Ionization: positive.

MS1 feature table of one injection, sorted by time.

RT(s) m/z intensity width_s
1129 195.917 6.8e0 3
1129 143.959 2.4e1 3
1129 107.951 1.6e1 5
1129 100.937 1.2e1 4
1129 297.083 7.1e0 5
1129 111.028 5.1e0 9
1129 414.756 4.1e0 7
1130 145.934 3.1e1 4
1130 130.974 3.8e1 3
1130 290.900 5.1e0 4
1130 259.908 3.0e0 2
1131 470.811 3.0e0 8
1131 408.799 1.3e1 3
1132 107.955 1.5e1 6
1132 156.969 1.2e1 6
1132 256.896 7.1e0 4
1132 111.038 4.9e0 4
1133 186.957 2.7e1 5
1133 108.962 5.1e0 4
1135 118.945 3.2e1 9
1135 142.963 1.6e1 3
1136 102.097 8.1e0 4
1136 158.008 7.1e0 2
1137 100.933 9.1e0 3
1137 103.963 4.1e0 4
1138 118.948 3.6e1 3
1138 256.893 5.1e0 6
1138 183.961 3.0e0 4
1139 146.945 2.4e1 4
1139 126.967 9.1e0 4
1139 151.951 5.1e0 3
1139 105.942 3.0e0 4
1140 230.886 2.0e0 3
1140 235.877 6.1e0 4
1141 139.025 8.1e0 4
1141 195.916 7.1e0 4
1141 128.034 4.1e0 4
1142 146.942 1.5e1 5
1142 263.875 1.2e1 5
1142 131.932 4.1e0 5
1142 203.041 3.0e0 3
1143 139.965 1.7e1 8
1143 137.966 4.1e0 5
1143 130.010 3.0e0 4
1144 135.951 2.7e1 5
1145 100.937 7.2e0 4
1145 149.953 4.7e0 4
1146 236.943 5.1e0 6
1146 160.978 3.0e0 4
1146 101.967 5.1e0 4
1147 164.952 2.0e0 4
1147 414.746 3.0e0 6
1148 135.948 3.2e1 18
1148 161.969 2.0e0 4
1149 117.939 3.7e1 48
1149 163.946 1.9e1 12
1149 154.968 5.1e0 3
1150 106.999 6.6e0 6
1150 149.023 3.0e0 5
1150 420.771 2.0e0 4
1150 146.941 1.5e1 4
1151 100.936 6.8e0 5
1152 297.083 4.1e0 5
1153 118.947 3.6e1 26
1153 163.948 1.2e1 4
1153 106.993 3.0e0 5
1154 102.100 3.0e0 7
1154 130.973 3.4e1 4
1154 133.926 3.0e0 2
1155 142.963 1.9e1 6
1155 111.032 4.1e0 5
1156 140.999 6.1e0 5
1156 131.992 3.0e0 3
1158 151.949 4.1e0 4
1158 105.964 3.0e0 3
1158 179.074 3.0e0 3
1158 256.908 3.0e0 5
1158 114.971 1.3e1 5
1159 186.960 2.9e1 8
1159 453.811 5.1e0 3
1159 106.996 4.1e0 5
1161 262.867 1.1e1 7
1161 100.936 6.3e0 4
1162 128.038 5.1e0 3
1163 236.948 5.1e0 6
1165 195.921 1.0e1 2
1166 111.026 5.1e0 5
